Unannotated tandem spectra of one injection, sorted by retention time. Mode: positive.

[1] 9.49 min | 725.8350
380.2481 15
389.2511 10
409.2673 19
438.2924 16
438.7938 11
447.2936 13
467.3118 15
496.3364 13
505.3340 10
525.3531 11
525.8498 9
554.3743 9
563.3802 10
621.4174 11
679.4601 11
722.4911 15
723.4975 8
725.8350 999

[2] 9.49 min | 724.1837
389.2520 188
409.2691 258
438.2884 274
447.2943 195
467.3087 221
496.3288 238
496.8366 128
505.3332 163
525.3488 162
563.3817 198
583.3993 180
621.4178 136
679.4621 179
720.4847 546
720.9871 919
721.4872 999
721.9874 134
722.4893 326

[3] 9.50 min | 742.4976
117.0913 28
313.1964 26
389.2582 27
445.2778 27
505.3352 51
563.3829 41
621.4241 50
719.4952 28
725.4982 193
725.8364 147
726.1664 48
739.5126 50
739.5656 105
740.1768 285
740.5071 313
740.5728 81
740.8468 241
742.4971 999

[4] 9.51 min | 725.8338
117.0918 10
313.1999 7
380.2440 10
389.2530 10
409.2679 21
409.7701 9
438.2914 19
438.7921 9
447.2949 12
467.3094 17
467.8098 13
496.3295 12
505.3332 8
525.3552 9
554.3776 9
621.4203 10
679.4615 11
725.8344 999

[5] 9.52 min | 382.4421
382.4414 999

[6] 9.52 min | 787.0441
117.0923 14
175.1342 15
226.9534 10
313.2014 10
447.2934 17
563.3846 12
621.4243 11
756.5108 17
757.5198 43
758.0233 36
758.5206 11
783.5981 32
784.0243 13
784.2645 12
784.5205 28
784.5966 16
785.5304 33
787.0441 999

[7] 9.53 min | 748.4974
115.0768 39
725.4066 31
725.5010 965
725.7276 36
725.8333 999
726.1697 713
726.5046 328
726.8384 147
727.1703 43
744.4965 31
744.8452 109
745.1812 100
745.5163 136
745.8492 52
746.1846 32
746.4662 31
746.5175 29
748.4995 28

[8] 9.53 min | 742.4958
226.9518 17
447.2945 17
467.8186 19
563.3765 19
679.4625 20
719.4957 21
719.9972 22
725.4970 112
725.8367 73
726.1712 42
738.5160 18
739.5025 35
739.5740 59
740.1718 160
740.5112 199
740.8464 112
740.9903 17
742.4977 999

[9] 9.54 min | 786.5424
175.1346 8
186.1261 6
447.2923 9
505.3346 7
563.3772 15
621.4125 5
679.4662 6
757.5231 6
758.0192 6
783.5976 16
784.5085 6
784.5923 10
786.5429 999

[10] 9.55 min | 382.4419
382.4410 999

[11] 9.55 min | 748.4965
226.9554 26
725.3954 24
725.5012 914
725.8351 999
726.1680 654
726.5027 317
726.8391 138
727.1726 86
744.5078 29
744.8491 120
745.1794 183
745.5247 141
745.8557 54
746.1849 34
746.4987 24
746.5381 28

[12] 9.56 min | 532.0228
158.9640 119
261.1476 54
529.3432 75
530.3719 131
532.0254 999

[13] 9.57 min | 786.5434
117.0916 6
389.2501 7
447.2949 8
505.3347 9
563.3793 5
621.4186 5
783.5942 7
786.5424 999

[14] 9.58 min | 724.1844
117.0917 507
380.2434 689
389.2527 622
409.2672 824
438.2880 580
438.7890 476
447.2950 729
467.3088 999
467.8130 527
496.3310 689
505.3395 522
525.3489 565
525.8492 495
621.4189 476
679.4623 692
720.9841 563
721.4987 572
722.4965 546

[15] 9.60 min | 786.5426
389.2512 7
447.2920 8
505.3341 10
563.3724 8
786.5427 999

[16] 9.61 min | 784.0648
117.0910 691
157.1042 466
175.1343 764
186.1257 677
313.1968 318
331.2100 366
389.2510 706
447.2942 999
505.3346 979
563.3765 782
621.4202 666
679.4573 637
725.4973 378
725.8300 439
726.1686 323
726.5016 288
737.5007 520
781.5915 333

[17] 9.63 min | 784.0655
117.0912 725
157.1052 357
175.1340 695
186.1253 552
233.1771 463
331.2110 297
389.2501 732
447.2939 911
505.3363 999
506.3403 432
563.3783 947
564.3812 350
621.4208 705
679.4640 666
725.5003 452
725.8353 521
726.1691 404
737.5045 646

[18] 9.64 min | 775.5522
117.0923 717
175.1342 500
233.1746 293
389.2521 868
447.2929 943
448.2964 306
505.3350 657
506.3361 304
563.3768 794
621.4199 681
679.4636 519
726.5032 312
737.5044 363
738.5028 277
772.0223 999
772.5220 881
773.0248 498
773.5186 496

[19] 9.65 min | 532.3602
90.9760 23
158.9648 31
191.0662 20
226.9556 32
447.2874 27
505.3363 18
529.3704 30
530.3591 40
532.3615 999

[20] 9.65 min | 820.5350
785.5353 80
786.0396 75
786.5425 999
787.0449 908
787.5461 533
788.0495 181
788.5496 52
816.5573 29
817.0589 37

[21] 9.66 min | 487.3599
80.9503 44
90.9771 44
148.9380 35
149.0233 32
158.9635 162
216.9266 62
226.9519 104
240.9197 58
485.3480 73
487.3601 999

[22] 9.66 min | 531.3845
90.9786 43
158.9658 58
226.9512 37
529.3276 28
529.3771 61
531.3861 999

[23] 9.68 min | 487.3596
90.9783 88
158.9650 117
216.9210 84
226.9535 43
240.9194 63
485.3510 60
487.3619 999

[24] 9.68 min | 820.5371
226.9495 22
774.1996 22
785.5358 113
786.0350 102
786.4221 23
786.5430 999
787.0441 877
787.5459 445
788.0476 188
788.5491 22
816.5627 105
817.0728 101
817.5704 64
818.0502 23
818.5536 24

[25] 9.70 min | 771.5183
117.0915 39
158.9647 29
226.9515 143
505.3327 35
725.5022 97
725.8342 128
726.1701 101
726.5049 31
737.5036 27
745.1865 32
745.5159 37
745.8513 25
768.8536 32
769.1967 64
769.4386 55
769.5192 56
769.9341 52
771.5192 999

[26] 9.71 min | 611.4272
90.9772 83
158.9622 76
200.9571 58
226.9557 91
270.9778 61
337.1087 110
338.1131 47
362.8352 47
423.3671 51
608.7531 123
608.9218 89
609.0912 190
609.4230 74
611.4244 999

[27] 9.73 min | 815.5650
117.0910 8
175.1333 8
186.1249 6
389.2532 9
447.2905 8
505.3397 8
563.3805 9
621.4207 7
785.5419 7
786.0342 6
786.5411 37
787.0440 27
787.5479 6
813.2827 6
813.4592 6
813.5422 11
813.9584 8
815.5634 999

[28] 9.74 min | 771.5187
226.9522 123
362.9302 32
725.5034 126
725.8360 114
726.1699 91
726.5024 47
745.1812 52
745.5200 55
745.8468 26
748.5093 31
768.8566 45
769.1910 60
769.4375 56
769.5229 72
769.5837 26
769.8654 26
769.9274 46
771.5182 999

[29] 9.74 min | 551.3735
240.9184 26
548.3944 52
549.3939 50
551.3725 999

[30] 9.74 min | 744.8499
158.9650 25
226.9509 59
496.3318 27
725.3668 29
725.5004 840
725.7357 30
725.8345 999
726.0006 25
726.1691 669
726.5037 320
726.8430 77
728.6799 35
741.1893 34
741.5865 245
742.5059 77
742.5963 131
742.9985 40
744.8481 670

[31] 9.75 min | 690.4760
133.0863 31
158.9639 39
216.9207 79
226.9519 92
321.2379 34
352.9007 41
670.4507 35
687.1381 29
687.4313 29
687.4749 87
687.5363 88
688.4587 64
688.5440 57
688.9617 28
690.4755 999

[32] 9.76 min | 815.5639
389.2515 9
447.2934 9
505.3383 7
563.3752 6
621.4229 8
679.4591 7
737.4983 5
786.5422 6
795.5474 5
815.5637 999

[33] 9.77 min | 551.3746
240.9198 27
437.2715 15
447.2915 15
548.3779 18
549.4196 14
549.8746 32
551.3738 999

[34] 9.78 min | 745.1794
226.9551 58
265.9611 34
467.3040 29
496.3315 41
725.4142 41
725.4985 922
725.7241 51
725.8342 974
726.1696 647
726.5022 239
726.8394 100
727.1750 30
741.5895 114
742.5101 69
742.5964 88
742.9982 53
743.5096 56
745.1805 999

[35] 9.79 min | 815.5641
117.0915 5
175.1338 5
447.2946 7
505.3369 9
563.3781 6
621.4203 6
679.4621 6
795.5452 5
815.5643 999

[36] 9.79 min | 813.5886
117.0915 926
157.1045 439
175.1337 504
186.1249 348
233.1761 297
331.2068 292
389.2492 729
447.2967 933
505.3384 955
563.3809 943
621.4168 999
622.4167 297
679.4609 699
737.5004 357
738.5073 292
795.5449 529
811.5268 273
811.5720 342

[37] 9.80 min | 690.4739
158.9641 108
216.9240 170
218.9174 49
226.9507 205
267.1248 42
352.9016 40
399.3133 49
670.9592 67
687.4655 61
687.5385 142
688.1105 42
688.2426 71
688.4890 79
688.5402 102
690.4757 999

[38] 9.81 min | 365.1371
90.9776 712
158.9656 435
163.0358 50
184.8906 41
226.9518 113
363.2117 41
365.1374 999

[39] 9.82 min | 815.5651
389.2515 6
447.2940 8
505.3366 7
563.3789 6
621.4200 6
815.5648 999

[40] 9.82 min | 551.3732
90.9789 6
447.2956 9
551.3735 999

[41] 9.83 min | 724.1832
117.0927 639
351.2279 443
380.2503 731
389.2534 565
409.2688 861
438.2896 818
438.7897 694
447.2939 687
467.3103 866
496.3351 870
496.8324 530
525.3569 999
621.4159 611
679.4572 465
720.4951 993
720.8288 709
721.4894 942
721.9862 449

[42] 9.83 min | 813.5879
117.0923 507
157.1059 268
157.1231 317
175.1343 575
186.1246 666
215.1458 327
233.1768 282
389.2532 661
447.2949 943
505.3363 942
563.3807 927
621.4185 999
622.4257 342
679.4620 695
680.4666 286
737.5047 639
738.5082 320
795.5401 426

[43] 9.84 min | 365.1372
90.9779 896
158.9664 657
226.9533 265
243.1003 124
300.8880 62
363.1848 52
365.1386 999

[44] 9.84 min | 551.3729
158.9648 6
240.9198 7
338.1023 6
409.2711 6
447.2883 6
551.3737 999

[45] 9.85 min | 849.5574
814.5565 69
815.0582 58
815.5641 999
816.0665 977
816.5683 554
817.0701 211
817.5743 65
823.5613 26

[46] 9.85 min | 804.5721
117.0915 184
157.1049 114
175.1333 156
233.1760 129
331.2114 121
389.2512 243
447.2945 226
505.3389 253
563.3778 214
621.4180 271
679.4622 174
737.5112 183
795.5443 135
800.5361 278
801.0419 999
801.5458 626
802.0428 280
802.5380 114

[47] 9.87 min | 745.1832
226.9502 14
389.2552 17
409.2672 25
438.2900 21
467.3089 18
496.3323 14
679.4583 14
725.5010 337
725.8345 380
726.1694 263
726.5019 88
726.8467 36
727.1808 15
741.5907 82
742.5900 55
743.5001 21
743.5997 26
745.1831 999

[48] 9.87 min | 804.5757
117.0922 130
157.1225 56
175.1345 96
226.9527 75
331.2096 68
389.2534 128
447.2958 181
505.3354 140
563.3785 111
621.4203 132
622.4291 61
679.4593 121
737.5046 101
800.5399 282
801.0424 999
801.5452 702
802.0477 242
802.5490 93

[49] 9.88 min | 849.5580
814.5524 48
815.0570 66
815.5667 999
816.0691 838
816.5679 497
817.0695 235
817.5711 52
823.2296 31
823.5620 35
845.5862 48
846.0862 22

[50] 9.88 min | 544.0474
90.9767 71
117.0897 58
158.9659 89
205.0825 118
261.1478 999
262.1544 103
337.1103 144
351.2282 62
389.2509 139
409.2705 105
409.7667 71
447.2946 99
467.3181 68
487.3274 72
541.3498 149
541.6883 60
541.8527 112
542.3592 57

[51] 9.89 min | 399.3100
129.9882 64
397.2858 24
397.3207 23
399.3099 999

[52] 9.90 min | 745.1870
226.9520 22
389.2570 16
438.2902 14
496.3354 21
525.3510 14
621.4277 14
725.5011 243
725.8382 277
726.1727 140
726.5054 108
726.8384 34
741.5895 55
742.5002 17
742.5865 30
743.0019 19
743.5039 23
743.5665 26
745.1835 999

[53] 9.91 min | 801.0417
117.0918 54
226.9515 30
233.1768 24
389.2549 47
447.2953 57
505.3425 36
563.3817 40
621.4160 38
679.4623 25
737.5059 27
744.8539 39
745.5187 28
774.5325 40
774.8663 32
775.2119 35
797.5488 34
799.5383 64
801.0445 999

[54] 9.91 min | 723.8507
226.9531 147
380.2523 321
389.2520 161
409.2707 290
438.2896 172
447.2979 370
467.3157 338
467.8122 165
525.3524 350
563.3769 169
621.4207 215
679.4601 258
703.7265 236
720.0037 341
720.4949 999
720.8285 243
720.9928 257
721.4954 320

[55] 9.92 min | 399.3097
129.9894 51
397.2951 28
399.3102 999

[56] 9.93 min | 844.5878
117.0921 11
226.9503 17
389.2524 11
447.2905 12
563.3805 12
815.0544 14
815.5628 162
816.0659 138
816.5732 29
822.8986 26
823.2336 41
823.5692 23
823.8966 14
841.0728 8
841.5997 12
842.5676 20
843.0549 17
844.5883 999

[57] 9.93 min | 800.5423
99.0826 18
117.0927 19
226.9530 54
313.1989 18
447.2951 22
505.3370 30
745.1832 36
745.5194 20
759.8615 18
774.2005 28
774.5303 56
774.8741 56
775.2048 21
795.5394 20
796.5354 19
797.5496 30
797.6108 19
800.5434 999

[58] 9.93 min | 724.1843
226.9495 411
351.2294 324
389.2534 249
409.2743 379
438.2904 434
447.2975 336
467.3102 356
496.8307 214
563.3835 353
621.4276 228
703.4703 237
703.7199 327
703.9799 312
720.4976 999
720.8486 295
720.9981 625
721.4913 512
722.4788 244

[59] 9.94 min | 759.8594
158.9645 50
216.9240 52
226.9537 104
352.8958 30
438.2879 31
438.7945 24
467.3127 31
496.8398 23
525.3522 27
734.8305 37
735.8377 26
737.5225 28
740.4920 28
756.5164 50
757.0125 25
757.5283 60
758.0267 49
759.8627 999

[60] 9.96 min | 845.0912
175.1339 7
447.2951 7
505.3326 7
563.3826 7
679.4614 8
815.5747 19
816.0650 17
816.5674 8
822.9070 6
823.2352 10
823.5694 8
823.9138 6
842.5765 9
843.5761 47
845.0887 999

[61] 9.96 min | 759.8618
117.0916 26
158.9645 42
216.9243 57
218.9226 26
226.9511 91
352.8966 37
445.2355 26
496.3325 28
505.3290 26
525.3488 29
679.4668 34
756.3143 31
756.5136 68
757.0270 35
757.5188 80
757.9075 35
758.0115 39
759.8603 999

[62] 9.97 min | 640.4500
158.9646 65
226.9534 65
302.8567 39
308.9071 38
325.2003 74
337.1013 36
365.1285 43
390.8671 55
637.3535 52
637.4412 170
637.9391 97
638.4414 126
640.4474 999

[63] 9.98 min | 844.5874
117.0914 6
175.1343 5
186.1248 6
389.2548 6
447.2917 6
505.3392 7
563.3797 7
621.4218 6
679.4641 7
737.5040 6
815.5668 5
823.2318 8
823.5668 5
844.5867 999

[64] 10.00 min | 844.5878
117.0928 6
447.2968 7
505.3368 8
563.3809 7
621.4167 8
679.4637 6
844.5872 999

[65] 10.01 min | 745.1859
262.2549 85
263.2570 27
280.2670 16
380.2479 14
389.2511 11
409.2678 12
409.7719 10
438.2910 19
467.3102 15
496.3332 13
544.5181 14
554.3761 12
562.5225 13
725.4995 54
725.8359 59
726.1722 34
726.5116 14
745.1843 999

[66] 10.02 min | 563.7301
90.9770 286
117.0920 83
158.9658 844
226.9528 999
227.9566 86
331.2099 92
380.2462 139
389.2545 149
429.3297 172
438.2924 81
438.7930 119
447.2967 193
448.3008 99
467.3150 92
467.8182 142
496.3294 121
505.3403 111
561.4029 215

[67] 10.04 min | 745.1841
262.2549 40
263.2562 9
351.2267 9
389.2563 11
409.2711 11
438.2922 19
438.7910 13
447.2960 11
467.3112 17
467.8117 10
496.3347 15
544.5123 13
725.5021 44
725.8385 46
726.1721 23
726.4997 12
743.5102 10
745.1849 999

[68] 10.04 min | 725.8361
226.9503 13
255.1640 10
320.8661 11
389.2573 15
409.2655 11
447.2923 10
467.3107 13
467.8167 14
496.3310 10
525.3509 14
554.3760 13
621.4269 9
679.4725 10
722.5225 10
722.9710 10
723.4863 19
723.5735 18
725.8376 999

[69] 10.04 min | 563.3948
90.9776 190
117.0909 105
158.9654 599
186.1257 82
226.9523 999
313.2004 99
331.2111 151
371.2426 88
380.2483 157
389.2543 334
409.2671 150
429.3337 220
438.2921 94
438.7892 99
447.2991 225
467.3130 151
505.3365 117
561.4036 244

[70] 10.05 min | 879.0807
843.5767 50
844.0839 40
844.5880 999
845.0897 828
845.5917 444
846.0927 212
846.5946 70

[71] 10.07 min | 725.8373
117.0922 12
216.9241 14
226.9529 13
438.2917 18
447.2912 9
467.3001 8
496.3321 19
525.3651 13
563.3911 8
583.3948 13
622.4163 8
690.9086 8
701.8709 8
722.4846 17
723.4973 14
723.5715 12
724.0232 8
725.8384 999

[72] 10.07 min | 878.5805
843.5835 48
844.0865 37
844.5864 895
845.0897 999
845.5910 538
846.0927 218
846.5908 68

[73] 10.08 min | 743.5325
226.9507 298
262.2534 999
389.2530 246
409.2671 441
438.2896 380
447.2937 256
467.3110 293
496.3316 310
496.8329 265
544.5095 435
679.4606 341
725.5014 504
725.8411 661
726.1725 395
737.5051 280
740.0010 257
740.2521 642
740.5093 584

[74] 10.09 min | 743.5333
262.2533 765
265.9648 275
380.2502 362
409.2719 410
438.2910 559
467.3125 485
496.3329 310
525.3536 360
621.4247 263
679.4671 291
725.5035 369
725.8364 442
737.5126 266
739.9984 379
740.2449 689
740.5026 999
740.7516 423
741.0012 295

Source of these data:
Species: Homo sapiens
Instrument: impact
Study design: Fecal metabolomics of children and adolescents with type 1 diabetes compared with healthy controls. Stool extracts were analysed by untargeted LC-MS/MS, with solvent, resuspension and no-injection blanks and standard mixes as controls.
Sample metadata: extract: methanol-water (1:1); clinical group: healthy; material: feces; method: C18 reverse phase, positive ESI, Bruker Maxis Impact
Data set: SEED Grants - - Fecal
